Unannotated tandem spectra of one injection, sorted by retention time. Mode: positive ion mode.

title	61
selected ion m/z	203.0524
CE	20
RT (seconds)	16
# Product m/z, Intensity
120.0802, 100
149.0583, 77
105.0751, 72
101.0241, 65
160.0622, 65
118.0631, 47
130.0630, 44
127.0454, 42
146.0976, 42
$$$$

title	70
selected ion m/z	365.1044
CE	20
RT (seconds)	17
# Product m/z, Intensity
203.0474, 100
203.0607, 52
204.0554, 27
185.0363, 24
185.0460, 23
194.0832, 21
347.0832, 14
113.1005, 12
162.0556, 9
133.0584, 8
235.1356, 8
175.0287, 8
175.0474, 7
185.0235, 7
198.0696, 7
211.0483, 7
$$$$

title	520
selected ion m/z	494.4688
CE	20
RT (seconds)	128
# Product m/z, Intensity
156.1371, 100
339.3344, 13
157.1399, 10
308.2922, 10
308.3049, 5
121.1035, 4
$$$$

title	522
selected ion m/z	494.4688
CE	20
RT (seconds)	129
# Product m/z, Intensity
156.1380, 100
494.4659, 78
157.1400, 9
308.3080, 7
237.2187, 5
339.3376, 5
379.3745, 4
$$$$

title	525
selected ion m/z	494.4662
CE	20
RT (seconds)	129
# Product m/z, Intensity
156.1366, 100
494.4677, 56
157.1413, 13
339.3366, 9
157.1342, 5
308.3147, 4
$$$$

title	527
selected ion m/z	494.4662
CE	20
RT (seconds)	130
# Product m/z, Intensity
156.1378, 100
494.4648, 99
308.2976, 28
339.3438, 10
157.1435, 8
237.2273, 7
$$$$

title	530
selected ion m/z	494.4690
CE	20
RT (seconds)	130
# Product m/z, Intensity
156.1360, 100
494.4700, 62
157.1453, 22
339.3331, 9
308.2949, 7
157.1341, 5
$$$$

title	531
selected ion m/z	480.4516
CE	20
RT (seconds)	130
# Product m/z, Intensity
480.4517, 100
156.1323, 71
156.1402, 63
308.2920, 19
308.3155, 17
309.2962, 11
157.1356, 10
157.1434, 9
308.2710, 6
112.1110, 5
463.4094, 5
156.1691, 4
238.1588, 4
129.1413, 4
107.0738, 4
462.4242, 4
237.2152, 4
128.1046, 3
$$$$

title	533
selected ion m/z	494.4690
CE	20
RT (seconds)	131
# Product m/z, Intensity
156.1382, 100
339.3359, 38
157.1351, 11
367.3560, 4
$$$$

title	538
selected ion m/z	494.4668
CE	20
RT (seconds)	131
# Product m/z, Intensity
156.1392, 100
156.1295, 17
283.2650, 12
157.1431, 10
310.3177, 7
310.2979, 6
378.3611, 5
308.3003, 5
$$$$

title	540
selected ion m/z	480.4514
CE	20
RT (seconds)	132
# Product m/z, Intensity
156.1358, 100
480.4495, 60
308.2969, 19
308.2831, 7
155.1588, 5
365.3315, 4
$$$$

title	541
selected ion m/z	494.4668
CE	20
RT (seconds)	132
# Product m/z, Intensity
156.1376, 100
494.4617, 19
283.2667, 14
341.3682, 6
382.4067, 5
237.2122, 5
310.3083, 4
$$$$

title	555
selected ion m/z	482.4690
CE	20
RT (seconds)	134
# Product m/z, Intensity
156.1360, 100
482.4708, 91
157.1441, 16
157.1267, 12
310.3081, 6
$$$$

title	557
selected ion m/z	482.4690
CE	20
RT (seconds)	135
# Product m/z, Intensity
156.1379, 100
482.4714, 84
157.1384, 15
310.3103, 4
$$$$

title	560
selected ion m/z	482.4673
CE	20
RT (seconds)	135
# Product m/z, Intensity
156.1353, 100
482.4683, 82
464.4266, 12
310.3078, 8
310.2959, 5
$$$$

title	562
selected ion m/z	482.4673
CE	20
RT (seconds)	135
# Product m/z, Intensity
156.1390, 100
482.4633, 52
157.1448, 32
155.1493, 7
128.1059, 5
465.4752, 4
$$$$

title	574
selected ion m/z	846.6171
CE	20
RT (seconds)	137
# Product m/z, Intensity
283.2555, 100
283.2696, 73
846.6165, 23
284.2755, 22
284.2637, 19
829.5991, 14
177.1108, 6
830.5804, 5
829.6371, 4
$$$$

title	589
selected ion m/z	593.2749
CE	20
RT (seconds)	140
# Product m/z, Intensity
593.2762, 100
533.2481, 23
534.2492, 15
283.2581, 9
489.1931, 6
460.2547, 4
448.2068, 4
447.2017, 4
432.2444, 3
460.2347, 3
564.2299, 3
461.2314, 3
519.1596, 3
459.2226, 3
460.2036, 2
476.2521, 2
551.2590, 2
462.2900, 2
$$$$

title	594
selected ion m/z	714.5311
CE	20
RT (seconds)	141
# Product m/z, Intensity
283.2617, 100
284.2635, 17
714.5372, 9
133.0844, 6
697.5200, 6
698.5223, 5
177.1016, 5
$$$$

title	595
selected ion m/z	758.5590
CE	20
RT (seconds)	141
# Product m/z, Intensity
283.2657, 100
133.0863, 14
284.2606, 10
$$$$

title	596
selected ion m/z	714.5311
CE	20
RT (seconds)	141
# Product m/z, Intensity
283.2633, 100
284.2681, 19
283.2451, 18
133.0855, 11
284.2559, 10
697.5267, 7
311.2852, 4
$$$$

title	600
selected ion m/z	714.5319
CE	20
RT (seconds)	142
# Product m/z, Intensity
283.2627, 100
284.2615, 16
311.2892, 8
284.2765, 5
$$$$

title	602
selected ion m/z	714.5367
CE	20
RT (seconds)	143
# Product m/z, Intensity
283.2607, 100
284.2672, 13
311.3035, 7
133.0840, 6
285.2762, 6
714.5472, 5
$$$$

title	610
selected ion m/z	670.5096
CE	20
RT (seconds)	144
# Product m/z, Intensity
283.2617, 100
284.2653, 15
311.2878, 9
670.5115, 6
115.0366, 6
133.0837, 4
$$$$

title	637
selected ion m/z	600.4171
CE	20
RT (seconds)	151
# Product m/z, Intensity
221.1518, 100
352.2360, 93
207.1194, 72
365.2395, 62
181.0980, 60
184.0900, 59
225.1565, 54
353.2480, 49
143.0905, 48
175.1088, 45
287.1972, 39
295.2069, 33
187.1425, 32
237.1421, 32
139.1169, 31
197.1236, 31
185.0964, 30
233.1383, 30
$$$$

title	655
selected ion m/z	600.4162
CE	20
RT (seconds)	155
# Product m/z, Intensity
221.1547, 100
111.0782, 77
352.2236, 73
182.1185, 66
520.3632, 56
107.0819, 53
314.2414, 53
164.1174, 53
221.1381, 53
145.0936, 49
142.0796, 47
250.1764, 46
285.1794, 44
313.2154, 42
226.1580, 42
303.1909, 41
395.9297, 39
353.2550, 38
$$$$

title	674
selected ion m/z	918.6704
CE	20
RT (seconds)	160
# Product m/z, Intensity
311.2921, 100
918.6595, 24
312.3062, 18
312.2918, 12
901.6134, 8
133.0807, 7
133.0917, 5
$$$$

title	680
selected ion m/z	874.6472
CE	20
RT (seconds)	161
# Product m/z, Intensity
311.2940, 100
874.6512, 47
311.2745, 28
312.2893, 19
312.3056, 18
133.0849, 17
107.0630, 16
857.7494, 13
177.1135, 6
857.6145, 5
313.2914, 4
$$$$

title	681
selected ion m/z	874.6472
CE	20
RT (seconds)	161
# Product m/z, Intensity
311.2957, 100
874.6505, 45
312.2990, 25
133.0873, 10
857.5997, 5
177.1113, 5
857.6522, 5
$$$$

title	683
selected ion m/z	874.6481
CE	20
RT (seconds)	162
# Product m/z, Intensity
311.2954, 100
874.6471, 46
312.2960, 25
133.0884, 12
858.6340, 6
857.6083, 5
$$$$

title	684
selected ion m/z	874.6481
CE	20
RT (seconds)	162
# Product m/z, Intensity
311.2937, 100
874.6505, 23
312.2984, 23
133.0866, 6
857.6091, 5
$$$$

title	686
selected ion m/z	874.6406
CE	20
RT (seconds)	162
# Product m/z, Intensity
311.2964, 100
874.6445, 48
311.2675, 17
177.0986, 16
312.2984, 14
857.6146, 14
133.0824, 9
858.6108, 8
177.1124, 7
312.3145, 5
355.3268, 4
$$$$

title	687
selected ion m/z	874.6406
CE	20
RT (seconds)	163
# Product m/z, Intensity
311.2934, 100
312.3013, 27
133.0866, 17
857.6147, 9
177.1107, 8
858.6113, 4
$$$$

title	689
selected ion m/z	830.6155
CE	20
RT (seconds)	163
# Product m/z, Intensity
311.2917, 100
830.6263, 31
312.2987, 17
813.5671, 12
814.6099, 8
219.1117, 6
133.0877, 6
$$$$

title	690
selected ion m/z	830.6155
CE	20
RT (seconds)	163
# Product m/z, Intensity
311.2927, 100
830.6171, 33
312.2987, 21
133.0812, 6
$$$$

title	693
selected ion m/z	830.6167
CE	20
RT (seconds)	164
# Product m/z, Intensity
311.2913, 100
830.6213, 19
312.2936, 14
813.5933, 8
133.0779, 8
312.3098, 6
$$$$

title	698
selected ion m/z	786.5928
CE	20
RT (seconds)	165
# Product m/z, Intensity
311.2926, 100
786.5905, 27
312.2936, 18
312.3094, 7
769.5715, 4
133.0885, 4
$$$$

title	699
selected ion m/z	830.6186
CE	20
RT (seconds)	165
# Product m/z, Intensity
311.2940, 100
830.6224, 34
312.2983, 24
133.0829, 9
813.5783, 7
312.3135, 7
399.3336, 6
307.1078, 6
813.6082, 5
$$$$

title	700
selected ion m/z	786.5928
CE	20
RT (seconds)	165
# Product m/z, Intensity
311.2931, 100
786.5813, 23
312.2997, 19
133.0873, 13
312.2853, 8
769.5772, 5
$$$$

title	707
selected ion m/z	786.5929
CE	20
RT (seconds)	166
# Product m/z, Intensity
311.2959, 100
312.2956, 28
786.5922, 24
133.0817, 7
$$$$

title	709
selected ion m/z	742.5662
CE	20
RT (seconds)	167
# Product m/z, Intensity
311.2925, 100
312.2959, 10
742.5632, 10
133.0825, 7
$$$$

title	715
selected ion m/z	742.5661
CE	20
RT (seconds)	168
# Product m/z, Intensity
311.2917, 100
312.2930, 16
133.0861, 15
383.3627, 12
742.5565, 9
256.2819, 8
145.0499, 5
384.3737, 5
$$$$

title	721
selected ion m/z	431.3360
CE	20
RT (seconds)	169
# Product m/z, Intensity
129.0572, 100
129.0476, 33
133.0878, 21
147.0668, 20
111.0392, 18
267.2731, 15
148.0629, 13
137.1340, 12
109.0979, 11
284.8401, 10
176.8644, 9
335.7962, 9
413.3417, 9
$$$$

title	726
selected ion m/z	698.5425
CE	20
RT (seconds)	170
# Product m/z, Intensity
311.2909, 100
133.0844, 5
698.5518, 5
$$$$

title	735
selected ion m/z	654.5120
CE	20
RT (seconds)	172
# Product m/z, Intensity
311.2959, 100
312.2953, 48
$$$$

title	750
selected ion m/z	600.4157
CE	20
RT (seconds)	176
# Product m/z, Intensity
221.1533, 100
169.0806, 78
181.1147, 47
221.1401, 31
288.2049, 26
165.0884, 23
237.1606, 22
247.1718, 19
440.2812, 18
211.1360, 17
105.0687, 16
259.1582, 16
520.3525, 14
147.0807, 14
420.8848, 14
507.3580, 14
119.0821, 13
203.1452, 13
$$$$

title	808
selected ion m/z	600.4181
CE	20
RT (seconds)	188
# Product m/z, Intensity
221.1512, 100
160.0837, 80
161.0955, 49
177.0497, 42
440.2871, 38
181.1325, 36
340.2376, 36
352.2433, 34
299.1910, 33
299.2121, 33
192.0961, 32
325.2163, 29
279.1766, 28
427.2869, 27
521.3655, 23
356.2344, 22
410.9315, 21
119.0864, 21
$$$$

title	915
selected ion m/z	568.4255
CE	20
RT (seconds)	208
# Product m/z, Intensity
263.1954, 100
107.0838, 99
197.1331, 92
119.0875, 91
338.2594, 88
133.1049, 80
143.0901, 75
121.0988, 67
171.1181, 67
145.1008, 57
207.1166, 56
157.0990, 53
137.0998, 49
189.1185, 48
211.1430, 47
338.2263, 43
195.1203, 39
105.0677, 38
$$$$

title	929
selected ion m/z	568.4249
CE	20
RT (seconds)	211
# Product m/z, Intensity
131.0896, 100
159.1149, 99
145.1043, 94
133.0986, 68
121.1034, 66
513.3574, 64
107.0854, 58
159.1288, 58
211.1487, 57
171.1207, 57
420.2989, 56
338.2570, 55
201.1164, 52
199.1445, 51
212.1483, 49
119.0915, 46
147.1209, 46
157.0997, 44
$$$$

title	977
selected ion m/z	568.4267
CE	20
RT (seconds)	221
# Product m/z, Intensity
221.1235, 100
121.0985, 81
338.2585, 63
119.0823, 52
186.1399, 44
196.1235, 41
430.3280, 38
200.1535, 37
169.1060, 34
107.0874, 30
431.3005, 30
137.0956, 29
187.1530, 29
145.1014, 28
183.1055, 27
147.1194, 27
208.1253, 27
283.2617, 26
$$$$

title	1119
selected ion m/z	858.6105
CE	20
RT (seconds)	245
# Product m/z, Intensity
283.2635, 100
311.2909, 75
133.0862, 20
312.2933, 20
850.6002, 11
312.3098, 8
858.6081, 7
316.1649, 7
284.2728, 4
$$$$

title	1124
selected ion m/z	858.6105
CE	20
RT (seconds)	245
# Product m/z, Intensity
283.2623, 100
311.2935, 89
311.2791, 27
284.2703, 26
133.0849, 24
312.3073, 20
850.5519, 19
312.2862, 14
243.1326, 12
371.2189, 7
453.4399, 7
177.1163, 6
653.4839, 6
134.0928, 6
569.4014, 5
685.4680, 5
850.6188, 5
375.2021, 5
$$$$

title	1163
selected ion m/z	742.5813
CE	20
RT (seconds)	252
# Product m/z, Intensity
184.0741, 100
600.4693, 64
262.2546, 63
600.5095, 47
262.2445, 23
534.5001, 23
563.5145, 16
724.5426, 16
724.5880, 15
599.5162, 12
532.5226, 12
544.4863, 11
545.5178, 9
601.5051, 8
250.2659, 8
208.1634, 7
544.5243, 7
705.6169, 6
$$$$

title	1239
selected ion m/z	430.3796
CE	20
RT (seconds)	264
# Product m/z, Intensity
165.0914, 100
430.3805, 41
164.0829, 38
109.1011, 10
205.1211, 9
369.7896, 9
229.1981, 8
164.1136, 8
166.0973, 7
135.0818, 7
178.0977, 5
231.1679, 5
243.2068, 5
163.1129, 5
177.0916, 5
138.0966, 4
$$$$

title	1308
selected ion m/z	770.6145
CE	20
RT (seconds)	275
# Product m/z, Intensity
262.2499, 100
184.0743, 44
590.5420, 38
752.6021, 27
263.2524, 27
572.5374, 18
573.5458, 17
574.5557, 10
753.6136, 8
590.5793, 7
591.5377, 6
280.2649, 6
250.2586, 5
310.3128, 5
283.2598, 5
$$$$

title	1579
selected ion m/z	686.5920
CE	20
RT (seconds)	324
# Product m/z, Intensity
651.5595, 100
652.5624, 61
111.0453, 57
385.2975, 47
573.4830, 33
413.3347, 31
239.2389, 25
129.0611, 20
414.3174, 20
655.2050, 19
413.3078, 17
386.2882, 17
343.0044, 17
654.4199, 14
111.0525, 14
430.0797, 13
652.7401, 12
283.2650, 12
$$$$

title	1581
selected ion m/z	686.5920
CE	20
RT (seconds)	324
# Product m/z, Intensity
111.0444, 100
413.3298, 88
651.5579, 82
413.3039, 78
652.5802, 73
129.0603, 53
283.2614, 51
285.2768, 46
651.5877, 35
385.2845, 32
652.5413, 26
268.2582, 22
669.5579, 21
123.1190, 21
574.4722, 19
653.5565, 18
221.0866, 17
239.2382, 15
$$$$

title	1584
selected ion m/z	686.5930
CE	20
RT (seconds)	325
# Product m/z, Intensity
651.5558, 100
652.5741, 60
413.3282, 58
129.0578, 51
385.3006, 46
111.0426, 44
267.2456, 36
654.5535, 19
670.5772, 14
385.2805, 14
414.4573, 12
573.4858, 11
455.9215, 11
669.5897, 10
109.0946, 10
574.4922, 8
137.1248, 8
386.3006, 8
$$$$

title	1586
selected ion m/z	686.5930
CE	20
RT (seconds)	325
# Product m/z, Intensity
651.5633, 100
652.5395, 61
129.0540, 56
385.2917, 43
413.3195, 39
111.0433, 37
386.2967, 31
652.5697, 22
111.1108, 18
669.5552, 18
267.2617, 16
413.3396, 15
573.4852, 15
414.3259, 13
110.1059, 9
109.1014, 9
111.0508, 9
669.5969, 8
$$$$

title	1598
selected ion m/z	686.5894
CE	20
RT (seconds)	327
# Product m/z, Intensity
651.5439, 100
413.3156, 46
112.0817, 45
385.3023, 39
386.2848, 32
385.2813, 20
414.3383, 18
413.3022, 16
111.0419, 16
652.5430, 16
573.5006, 16
129.0581, 15
123.1192, 12
109.1029, 12
670.5624, 10
431.0861, 9
413.3376, 9
575.4993, 7
$$$$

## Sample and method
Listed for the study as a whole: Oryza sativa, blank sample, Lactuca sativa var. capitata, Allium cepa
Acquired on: Waters Xevo G2 Q-Tof
This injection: organism: Ananas comosus; tissue: pericarp
Data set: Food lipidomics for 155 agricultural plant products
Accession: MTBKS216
